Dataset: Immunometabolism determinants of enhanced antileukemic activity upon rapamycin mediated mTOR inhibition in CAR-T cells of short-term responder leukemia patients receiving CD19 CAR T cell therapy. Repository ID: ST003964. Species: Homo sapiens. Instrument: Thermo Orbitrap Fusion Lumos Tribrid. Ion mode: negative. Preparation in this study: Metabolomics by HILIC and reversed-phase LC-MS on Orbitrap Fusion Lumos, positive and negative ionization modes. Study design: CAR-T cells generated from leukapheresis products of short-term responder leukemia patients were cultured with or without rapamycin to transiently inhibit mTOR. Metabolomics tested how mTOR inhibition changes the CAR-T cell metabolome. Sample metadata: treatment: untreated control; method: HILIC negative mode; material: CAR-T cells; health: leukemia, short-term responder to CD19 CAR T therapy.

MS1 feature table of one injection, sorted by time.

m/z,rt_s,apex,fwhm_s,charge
94.9806,893,1.5e5,16,-
133.0142,894,2.4e5,8,-
113.9890,894,6.0e4,146,-
255.2330,895,4.3e5,256,1
132.8678,895,2.7e5,6,-
87.0088,895,2.1e5,28,-
286.9120,895,6.0e4,27,-
239.0597,896,8.3e4,32,-
223.0200,896,6.8e4,120,-
113.0244,896,5.8e4,124,-
358.9439,896,4.6e4,81,-
101.0244,896,2.1e5,3,-
171.1027,896,1.5e5,152,1
284.2676,896,1.3e5,19,1
297.1531,896,6.9e4,51,-
294.1793,896,5.5e4,57,-
121.0295,897,2.7e5,29,-
299.0062,897,2.1e5,69,-
134.8653,897,2.0e5,44,-
292.9459,897,4.9e4,92,-
135.0452,897,4.8e4,134,-
309.1711,897,4.7e4,107,1
208.9346,897,3.1e5,37,-
129.0557,897,2.2e5,14,-
138.0197,898,1.3e5,133,1
103.0401,898,1.1e5,152,-
374.9922,898,8.3e4,67,-
98.9719,898,7.7e4,36,-
286.8984,898,6.8e4,78,-
232.9248,898,3.1e5,109,-
311.1688,898,1.7e5,124,1
339.2001,898,9.0e4,49,1
381.0094,898,5.6e4,31,-
221.1547,898,5.5e4,65,-
293.1760,899,2.9e5,114,-
210.9313,899,1.6e5,37,-
131.0350,899,1.2e5,20,-
174.9540,899,1.1e5,111,-
223.0283,899,7.9e4,26,-
234.9209,899,6.5e4,84,-
243.0096,899,5.8e4,34,-
236.1054,899,5.5e4,40,-
352.9280,899,5.5e4,67,-
233.9243,899,5.0e4,36,-
122.0329,899,5.0e4,151,-
292.8916,899,4.9e4,24,-
101.0244,899,2.0e5,7,-
87.0088,900,2.2e5,11,-
100.0040,901,1.1e5,8,-
102.0196,902,1.7e5,3,-
136.0516,903,1.6e5,4,-
85.0044,903,4.0e5,15,1
90.0197,903,9.0e4,12,-
97.0044,904,6.8e4,7,-
132.0303,904,7.2e4,15,-
107.0251,906,3.3e5,8,-
86.0248,906,2.2e5,8,-
113.0357,906,2.1e5,8,-
119.0251,906,8.9e4,8,-
202.0788,907,5.4e4,2,-
103.0037,908,3.1e5,3,-
291.9888,908,2.5e5,9,-
114.0197,908,2.4e5,20,1
88.9881,908,2.4e5,3,-
112.0041,908,1.5e5,3,-
92.0115,908,1.3e5,3,-
88.0040,908,1.2e5,14,-
100.9993,908,1.1e5,3,-
208.9842,908,8.6e4,8,-
227.9827,908,8.3e4,4,-
115.0037,908,7.6e4,3,-
130.0146,908,6.5e4,8,-
89.9959,908,6.2e4,7,-
412.9831,908,6.2e4,6,-
80.9169,908,5.2e4,8,-
216.9905,908,4.8e4,3,-
78.9189,908,4.8e4,9,-
192.0232,912,6.8e4,18,-
116.0353,917,1.8e5,20,-
129.0306,917,7.0e4,4,-
127.0149,917,4.7e4,5,-
124.0516,917,5.4e5,5,1
130.0411,917,4.9e5,5,-
99.0200,917,4.7e5,4,1
125.0356,917,4.7e5,4,1
105.0459,917,4.7e5,5,1
90.0098,917,4.7e5,4,-
110.0360,917,4.6e5,5,1
121.0408,917,4.4e5,4,1
86.0248,917,4.4e5,12,-
108.0203,917,4.2e5,4,1
111.0200,917,3.9e5,4,1
120.0567,917,3.9e5,5,-
93.0095,917,3.8e5,5,-
118.0411,917,3.6e5,5,-
113.0356,917,3.6e5,4,-
137.0356,917,3.3e5,4,1
96.0092,917,3.2e5,5,-
123.0564,917,3.2e5,5,1
163.0625,917,3.0e5,5,1
84.0091,917,3.0e5,19,-
139.0513,917,2.8e5,5,1
116.0254,917,2.8e5,5,-
131.0363,917,2.7e5,5,-
150.0673,917,2.7e5,5,-
140.0465,917,2.5e5,4,-
119.0251,917,2.4e5,4,-
120.0204,917,2.2e5,4,-
152.0466,917,2.2e5,4,-
164.0465,917,2.2e5,5,-
175.0625,917,2.2e5,5,1
166.0622,917,2.2e5,4,-
127.0513,917,2.1e5,4,-
74.0248,917,2.1e5,13,-
123.0200,917,2.1e5,4,-
104.0255,917,2.0e5,5,-
89.0146,917,1.9e5,5,-
98.0359,917,1.9e5,4,-
160.0517,917,1.8e5,5,-
178.0622,917,1.8e5,4,-
112.0404,917,1.8e5,4,-
138.0673,917,1.8e5,5,-
133.0407,917,1.8e5,5,-
115.0513,917,1.8e5,6,-
138.0309,917,1.8e5,4,-
169.0618,917,1.7e5,4,-
81.0458,917,1.7e5,5,-
149.0469,917,1.7e5,5,-
110.0248,917,1.7e5,4,-
161.0469,917,1.6e5,5,-
121.0519,917,1.6e5,5,-
146.0360,917,1.5e5,5,-
187.0625,917,1.4e5,5,-
154.0622,917,1.4e5,5,-
151.0513,917,1.4e5,5,-
155.0462,917,1.4e5,4,-
126.0309,917,1.3e5,4,-
150.0309,917,1.3e5,4,-
135.0564,917,1.2e5,5,-
97.0044,917,1.2e5,4,-
147.0676,917,1.2e5,5,-
193.0731,917,1.2e5,4,-
179.0575,917,1.2e5,4,-
177.0782,917,1.2e5,5,-
173.0468,917,1.1e5,5,-
82.0411,917,1.1e5,5,-
128.0353,917,1.1e5,13,-
191.0574,917,1.1e5,5,-
141.0305,917,1.0e5,4,-
79.0302,917,1.0e5,5,-
101.0357,917,9.5e4,12,-
100.0404,917,9.4e4,5,-
135.0200,917,9.4e4,4,-
111.0564,917,9.0e4,5,-
176.0465,917,8.6e4,4,-
94.0047,917,8.3e4,4,-
108.0567,917,8.3e4,5,-
180.0779,917,8.3e4,5,-
149.0356,917,8.0e4,4,-
80.0016,917,7.9e4,4,-
201.0781,917,7.8e4,5,-
174.0673,917,7.5e4,5,-
135.0313,917,7.3e4,4,-
190.0623,917,7.3e4,5,-
208.0727,917,7.2e4,4,-
132.0203,917,7.1e4,5,-
84.0203,917,7.1e4,4,-
147.0312,917,7.1e4,4,-
141.0670,917,7.0e4,5,-
126.0197,917,6.9e4,5,-
143.0363,917,6.9e4,4,-
167.0462,917,6.9e4,4,-
115.0302,917,6.6e4,5,-
192.0779,917,6.4e4,5,-
182.0571,917,6.3e4,4,-
203.0574,917,6.2e4,5,-
217.0730,917,6.1e4,5,-
159.0312,917,6.1e4,5,-
137.0469,917,6.0e4,4,-
103.0176,917,6.0e4,4,-
153.0306,917,5.9e4,6,-
168.0416,917,5.9e4,4,-
87.0200,917,5.9e4,4,-
94.0411,917,5.9e4,4,-
219.0887,917,5.8e4,5,-
194.0571,917,5.8e4,4,-
72.0091,917,5.7e4,13,-
158.0360,917,5.6e4,5,-
85.0407,917,5.6e4,5,-
180.0415,917,5.5e4,4,-
100.9993,917,5.5e4,4,-
188.0578,917,5.5e4,5,-
118.0047,917,5.3e4,4,-
143.0462,917,5.2e4,4,-
177.0418,917,5.2e4,4,-
190.0735,917,5.1e4,4,-
93.0458,917,5.1e4,5,-
162.0309,917,5.0e4,4,-
156.0567,917,5.0e4,5,-
117.0458,917,5.0e4,4,-
